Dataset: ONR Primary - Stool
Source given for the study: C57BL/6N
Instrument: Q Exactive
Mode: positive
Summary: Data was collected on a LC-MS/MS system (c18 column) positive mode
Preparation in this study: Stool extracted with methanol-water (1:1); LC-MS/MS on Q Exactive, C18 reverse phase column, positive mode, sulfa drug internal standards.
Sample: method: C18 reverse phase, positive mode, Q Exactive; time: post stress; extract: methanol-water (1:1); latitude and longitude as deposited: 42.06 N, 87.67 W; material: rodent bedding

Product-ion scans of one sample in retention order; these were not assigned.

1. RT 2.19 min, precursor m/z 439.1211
moz <- c(255.017, 202.059, 273.028, 185.042, 411.063, 203.021, 163.040, 147.044, 237.007, 231.017, 180.216, 362.054, 59.974)
h <- c(100, 51, 50, 25, 22, 21, 21, 19, 15, 14, 14, 13, 12)

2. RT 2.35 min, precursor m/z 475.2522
moz <- c(475.252, 445.242, 205.048, 147.044, 248.065, 218.055, 219.063, 95.884, 149.963, 144.978, 52.059, 57.002)
h <- c(100, 12, 6, 5, 3, 3, 2, 1, 1, 1, 1, 1)

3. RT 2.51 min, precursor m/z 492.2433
moz <- c(150.055, 168.066, 211.097, 193.086, 177.055, 161.060, 196.073, 163.039, 285.132, 165.117, 239.042, 151.059, 215.995, 152.045, 106.958, 97.117)
h <- c(100, 36, 27, 23, 23, 15, 8, 7, 7, 4, 4, 4, 4, 3, 3, 3)

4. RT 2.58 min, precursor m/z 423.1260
moz <- c(177.055, 261.039, 203.052, 323.092, 201.037, 72.081, 201.054, 166.206)
h <- c(100, 71, 61, 33, 26, 17, 15, 15)

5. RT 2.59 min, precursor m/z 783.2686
moz <- c(395.132, 232.071, 205.047, 185.042, 233.078, 783.263, 203.052, 395.085, 113.021, 381.115, 621.217, 553.741, 622.858, 177.789, 396.131, 199.980, 127.939, 132.944)
h <- c(100, 57, 37, 25, 21, 6, 6, 6, 5, 5, 5, 4, 4, 4, 4, 3, 3, 3)

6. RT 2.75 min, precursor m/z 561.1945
moz <- c(561.198, 202.060, 203.052, 185.042, 201.037, 113.021, 95.010, 351.119, 83.010, 157.047, 119.049, 144.004, 151.039, 96.018, 381.122, 487.410, 112.013, 369.108, 343.890, 91.114, 69.969, 53.082)
h <- c(100, 35, 26, 20, 11, 11, 10, 8, 3, 2, 2, 2, 2, 2, 2, 1, 1, 1, 1, 1, 1, 1)

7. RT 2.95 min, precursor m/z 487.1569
moz <- c(163.039, 487.161, 164.043, 337.055, 185.043, 145.029, 135.045, 307.083)
h <- c(100, 72, 6, 5, 5, 5, 4, 2)

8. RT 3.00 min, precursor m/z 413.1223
moz <- c(267.101, 293.081, 413.122, 235.075, 207.081, 268.105, 252.078, 311.090, 201.054, 249.091, 57.034, 137.059, 174.067, 353.139, 177.055, 103.039, 294.083, 395.168, 236.081, 234.067)
h <- c(100, 42, 26, 14, 10, 9, 8, 8, 8, 8, 6, 6, 6, 5, 3, 3, 3, 2, 2, 2)

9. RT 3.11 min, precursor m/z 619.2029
moz <- c(201.037, 185.042, 619.199, 232.070, 177.055, 231.063, 113.021, 249.073, 409.110, 95.010, 178.058, 83.010, 157.047, 205.046, 381.113, 96.018, 393.113, 395.130, 145.029, 217.048, 319.079, 144.003, 233.076, 111.005, 230.055, 112.013, 457.147, 279.170)
h <- c(100, 54, 53, 47, 39, 37, 31, 28, 25, 19, 19, 14, 11, 11, 11, 10, 9, 8, 7, 7, 7, 6, 6, 6, 6, 5, 5, 5)

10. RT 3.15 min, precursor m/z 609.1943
moz <- c(175.036, 609.192, 163.039, 177.055, 205.047, 223.212, 166.836, 121.029, 151.992, 58.044, 70.883)
h <- c(100, 28, 13, 9, 9, 8, 7, 7, 6, 6, 5)

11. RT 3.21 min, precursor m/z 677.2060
moz <- c(177.055, 145.028, 209.081, 149.060, 178.058, 181.086, 321.095, 163.039, 153.091, 339.109)
h <- c(100, 23, 13, 8, 6, 5, 4, 3, 2, 2)

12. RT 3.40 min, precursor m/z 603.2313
moz <- c(287.136, 603.230, 451.184, 177.055, 288.139, 244.094, 145.028, 121.028, 178.058)
h <- c(100, 29, 15, 12, 7, 4, 4, 3, 2)

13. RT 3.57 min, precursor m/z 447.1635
moz <- c(337.106, 137.060, 305.079, 201.055, 325.106, 317.093, 307.097, 373.082, 290.057, 277.086, 301.118, 293.079, 177.055, 175.075, 161.059, 265.084, 306.083, 262.786, 121.841, 178.058, 272.854, 67.101)
h <- c(100, 84, 83, 68, 59, 40, 32, 27, 25, 16, 15, 14, 14, 10, 9, 9, 8, 8, 6, 6, 6, 5)

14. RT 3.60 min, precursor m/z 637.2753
moz <- c(147.044, 177.054, 145.029, 335.090, 367.118, 205.047, 175.039, 163.039, 213.054, 209.081, 115.086, 137.060, 323.090, 264.145, 355.116, 72.081, 173.058, 117.033, 331.079, 265.154, 356.121, 247.119, 151.039, 178.057, 380.733, 69.057, 70.066, 373.091)
h <- c(100, 66, 33, 23, 20, 13, 11, 10, 9, 5, 4, 4, 4, 4, 3, 3, 3, 3, 3, 3, 3, 3, 3, 3, 3, 3, 3, 3)

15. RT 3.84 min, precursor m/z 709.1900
moz <- c(177.055, 421.110, 137.059, 147.044, 145.027, 296.181, 55.938, 148.834, 63.883)
h <- c(100, 31, 13, 12, 8, 6, 6, 6, 5)

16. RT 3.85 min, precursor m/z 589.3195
moz <- c(589.320, 147.044, 323.091, 177.054, 221.080, 265.088, 427.264, 119.049, 208.778, 145.028, 358.173, 151.039, 108.088, 247.876)
h <- c(100, 92, 24, 18, 8, 8, 5, 5, 5, 4, 4, 4, 4, 3)

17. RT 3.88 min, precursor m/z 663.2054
moz <- c(147.044, 323.091, 177.055, 163.039, 221.081, 589.167, 324.095, 145.028, 119.049, 663.203, 263.070, 148.047, 120.057, 178.058, 295.095)
h <- c(100, 38, 33, 24, 19, 19, 12, 7, 6, 4, 3, 3, 2, 2, 2)

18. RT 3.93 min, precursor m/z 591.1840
moz <- c(591.183, 147.044, 177.054, 148.047, 145.028, 268.863, 63.995)
h <- c(100, 21, 13, 4, 3, 2, 2)

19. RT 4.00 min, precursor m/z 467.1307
moz <- c(467.132, 177.054, 154.073, 147.044, 334.238, 155.043, 77.094, 294.070, 140.819, 286.757, 178.058, 68.034, 104.917)
h <- c(100, 13, 5, 5, 4, 3, 3, 3, 3, 3, 3, 3, 2)

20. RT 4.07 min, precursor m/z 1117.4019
moz <- c(177.055, 265.154, 145.028, 441.202, 178.058, 248.128, 291.133, 321.096)
h <- c(100, 22, 17, 11, 4, 3, 3, 2)

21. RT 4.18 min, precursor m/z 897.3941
moz <- c(177.055, 145.028, 325.107, 413.209, 133.028, 439.185, 323.093, 178.059, 175.039, 422.163, 72.081, 351.086, 572.256, 149.061, 265.088, 468.320, 265.155, 233.058)
h <- c(100, 18, 12, 11, 9, 7, 4, 4, 4, 3, 3, 3, 2, 2, 2, 2, 2, 2)

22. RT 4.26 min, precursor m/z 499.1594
moz <- c(332.084, 331.081, 333.086, 316.054, 321.112, 339.123, 365.102, 289.087, 177.055, 349.108, 137.060, 201.054, 259.061, 295.094, 315.049, 147.044, 163.039, 335.092, 309.112, 229.049, 353.103, 113.023, 499.156, 317.057, 173.060, 203.070, 231.065, 151.039)
h <- c(100, 59, 39, 14, 12, 12, 10, 10, 9, 5, 5, 5, 4, 4, 4, 4, 4, 4, 4, 4, 4, 4, 4, 4, 3, 3, 3, 3)

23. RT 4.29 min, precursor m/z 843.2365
moz <- c(205.047, 147.044, 343.079, 177.054, 451.156, 109.029, 537.136, 345.098, 221.082, 145.029, 191.069, 319.318, 447.820, 137.059, 127.020, 132.089, 130.882)
h <- c(100, 66, 48, 40, 35, 22, 14, 9, 9, 8, 8, 7, 7, 6, 6, 6, 5)

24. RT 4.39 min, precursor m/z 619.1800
moz <- c(177.054, 147.044, 178.058, 145.028, 337.107, 137.060, 424.113, 201.054, 619.177, 192.077, 305.080, 161.059, 191.071, 146.032, 277.085, 265.155, 215.069, 327.081, 325.105, 148.046, 354.107, 132.056, 390.893, 248.826, 219.065, 138.026, 81.981, 142.891)
h <- c(100, 36, 35, 27, 16, 16, 15, 13, 13, 13, 6, 4, 4, 4, 4, 4, 4, 4, 4, 4, 3, 3, 3, 3, 3, 3, 3, 3)

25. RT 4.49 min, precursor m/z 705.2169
moz <- c(331.081, 177.055, 328.130, 327.122, 310.119, 137.060, 145.028, 178.057, 147.044, 332.085, 329.066, 440.189, 308.068, 325.105, 151.039, 329.132, 299.129, 309.109, 278.093, 309.073, 315.049, 668.725, 161.060, 175.076, 279.101, 326.110, 72.081, 347.686)
h <- c(100, 58, 47, 36, 28, 23, 18, 17, 11, 10, 5, 5, 5, 5, 4, 4, 4, 4, 4, 4, 4, 4, 4, 3, 3, 3, 3, 3)

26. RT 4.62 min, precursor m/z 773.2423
moz <- c(205.047, 177.055, 147.044, 429.151, 175.037, 232.070, 145.028, 206.050, 204.039, 207.066, 189.052, 140.068)
h <- c(100, 16, 13, 8, 7, 6, 6, 6, 6, 3, 2, 2)

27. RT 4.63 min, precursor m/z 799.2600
moz <- c(205.047, 167.071, 147.044, 232.071, 177.055, 204.040, 635.212, 181.049, 175.037, 256.072, 206.051)
h <- c(100, 12, 11, 9, 7, 7, 3, 3, 3, 3, 2)

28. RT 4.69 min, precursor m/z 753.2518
moz <- c(177.055, 147.044, 145.028, 169.050, 677.951, 119.049, 319.702, 227.067, 76.872, 328.226, 285.288, 353.196, 179.152, 292.128, 85.976, 124.147, 57.917)
h <- c(100, 35, 25, 7, 6, 6, 6, 5, 5, 5, 5, 5, 5, 5, 5, 5, 4)

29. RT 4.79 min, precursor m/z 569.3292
moz <- c(331.081, 509.308, 569.331, 353.194, 147.044, 332.084, 315.050, 510.313, 177.054, 179.070, 273.131, 354.197, 270.051, 509.384, 195.099)
h <- c(100, 68, 34, 27, 13, 13, 12, 11, 6, 6, 6, 5, 3, 3, 2)

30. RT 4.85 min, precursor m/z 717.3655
moz <- c(177.054, 145.029, 717.371, 169.050, 147.044, 178.059, 555.312, 335.829, 357.290, 127.159, 203.176, 191.066, 381.925, 238.078, 353.317, 188.173, 57.964, 87.053, 200.146, 54.979, 61.922)
h <- c(100, 27, 21, 19, 19, 9, 7, 6, 6, 5, 5, 5, 5, 5, 4, 4, 4, 4, 4, 4, 4)

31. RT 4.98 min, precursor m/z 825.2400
moz <- c(147.044, 349.071, 221.081, 367.120, 350.074, 119.049, 177.055, 148.047, 222.084)
h <- c(100, 80, 72, 10, 7, 6, 4, 4, 2)

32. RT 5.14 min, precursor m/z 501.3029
moz <- c(501.303, 339.252, 147.045, 177.055, 346.191)
h <- c(100, 58, 41, 10, 8)

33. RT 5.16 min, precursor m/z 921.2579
moz <- c(147.044, 315.085, 221.081, 119.049, 137.060, 339.087, 323.091, 311.091, 177.054, 148.047, 351.085, 329.065)
h <- c(100, 14, 12, 9, 7, 6, 5, 4, 4, 4, 4, 3)

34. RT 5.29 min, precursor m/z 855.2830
moz <- c(131.049, 147.044, 207.065, 163.075, 103.054, 175.037, 161.060, 189.052, 205.047, 132.053, 133.065, 105.070, 351.120, 151.075, 179.070)
h <- c(100, 44, 26, 20, 13, 11, 10, 6, 5, 5, 3, 2, 2, 2, 2)

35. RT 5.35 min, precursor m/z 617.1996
moz <- c(161.060, 133.065, 215.068, 193.086, 191.070, 105.070, 147.044, 184.049, 179.070, 453.150, 162.063, 185.057, 131.049, 261.073, 201.052)
h <- c(100, 33, 31, 28, 20, 17, 10, 8, 8, 6, 5, 4, 4, 3, 3)

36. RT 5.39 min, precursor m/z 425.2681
moz <- c(162.076, 147.044, 59.914)
h <- c(100, 97, 67)

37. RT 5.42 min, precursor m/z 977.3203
moz <- c(161.060, 147.044, 133.065, 205.047, 193.086, 105.070, 207.065, 191.069, 177.054, 679.607, 189.052, 181.975, 91.909, 260.173, 150.907, 347.101, 122.036, 61.898, 99.942, 60.976, 51.052)
h <- c(100, 47, 46, 27, 22, 20, 9, 7, 7, 6, 6, 6, 5, 5, 5, 5, 4, 4, 4, 4, 4)

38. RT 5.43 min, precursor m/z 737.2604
moz <- c(147.044, 207.065, 119.049, 349.107, 573.213, 140.068, 179.070, 167.070, 381.132, 588.412, 351.123, 148.047, 351.216, 107.050, 244.231, 145.064, 518.043)
h <- c(100, 12, 12, 12, 5, 5, 4, 3, 3, 3, 3, 2, 2, 2, 2, 2, 2)

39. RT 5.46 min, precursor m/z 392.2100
moz <- c(351.184, 369.195, 229.075, 213.080, 333.174, 231.091, 247.084, 243.091, 352.188, 211.064, 261.101, 392.210, 229.122, 56.965)
h <- c(100, 90, 84, 51, 44, 33, 32, 30, 8, 8, 7, 6, 5, 5)

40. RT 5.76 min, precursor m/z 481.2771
moz <- c(481.276, 319.223, 184.073, 138.937)
h <- c(100, 80, 28, 7)

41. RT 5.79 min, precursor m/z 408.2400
moz <- c(408.244, 100.112, 274.335, 57.029)
h <- c(100, 8, 7, 5)

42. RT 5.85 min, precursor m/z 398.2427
moz <- c(362.266, 147.044, 367.119, 323.249, 391.403, 337.760, 85.948, 379.313)
h <- c(100, 26, 12, 7, 7, 7, 6, 6)

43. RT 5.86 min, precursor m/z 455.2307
moz <- c(335.189, 317.178, 353.199, 207.102, 200.859, 286.082, 411.425, 194.932, 161.096, 51.035, 55.060)
h <- c(100, 45, 21, 7, 7, 6, 5, 5, 5, 5, 5)

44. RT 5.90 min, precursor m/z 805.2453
moz <- c(161.060, 147.044, 191.070, 133.065, 193.086, 105.070, 192.078, 641.199, 414.677, 215.069, 382.447, 559.888, 103.054, 273.724, 184.050, 80.936)
h <- c(100, 76, 30, 30, 19, 16, 9, 9, 6, 6, 5, 5, 5, 4, 4, 4)

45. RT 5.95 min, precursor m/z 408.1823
moz <- c(367.156, 349.145, 275.057, 273.041, 385.167, 368.161, 257.047, 333.153, 274.980, 283.062, 132.110, 256.323, 245.178, 53.011, 60.912, 59.987)
h <- c(100, 69, 26, 20, 19, 11, 7, 6, 6, 6, 5, 5, 5, 5, 4, 4)

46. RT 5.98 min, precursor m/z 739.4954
moz <- c(739.493, 353.230, 409.253, 392.385, 120.841, 400.015)
h <- c(100, 75, 36, 6, 5, 5)

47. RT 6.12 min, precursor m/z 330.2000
moz <- c(330.204, 315.049, 85.101, 57.070, 149.096, 95.086)
h <- c(100, 12, 10, 10, 7, 7)

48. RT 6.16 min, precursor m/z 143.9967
moz <- c(121.966, 79.018, 122.019, 84.960, 88.023, 62.929, 70.013, 56.965, 120.024, 103.956, 102.970, 97.008, 60.958, 120.965, 85.029)
h <- c(100, 64, 47, 45, 31, 18, 11, 10, 10, 9, 8, 7, 6, 5, 2)

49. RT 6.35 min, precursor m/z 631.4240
moz <- c(335.189, 317.178, 353.200, 336.192, 318.182, 358.206, 354.204)
h <- c(100, 45, 22, 9, 4, 3, 2)

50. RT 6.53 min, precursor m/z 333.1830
moz <- c(241.184, 315.238, 293.315, 323.708, 134.996, 64.945, 101.080)
h <- c(100, 93, 93, 88, 84, 83, 77)

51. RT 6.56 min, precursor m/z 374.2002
moz <- c(351.185, 333.174, 369.196, 352.186, 374.203, 370.200, 225.078, 327.149, 101.120, 51.974)
h <- c(100, 45, 24, 11, 4, 3, 3, 2, 2, 2)
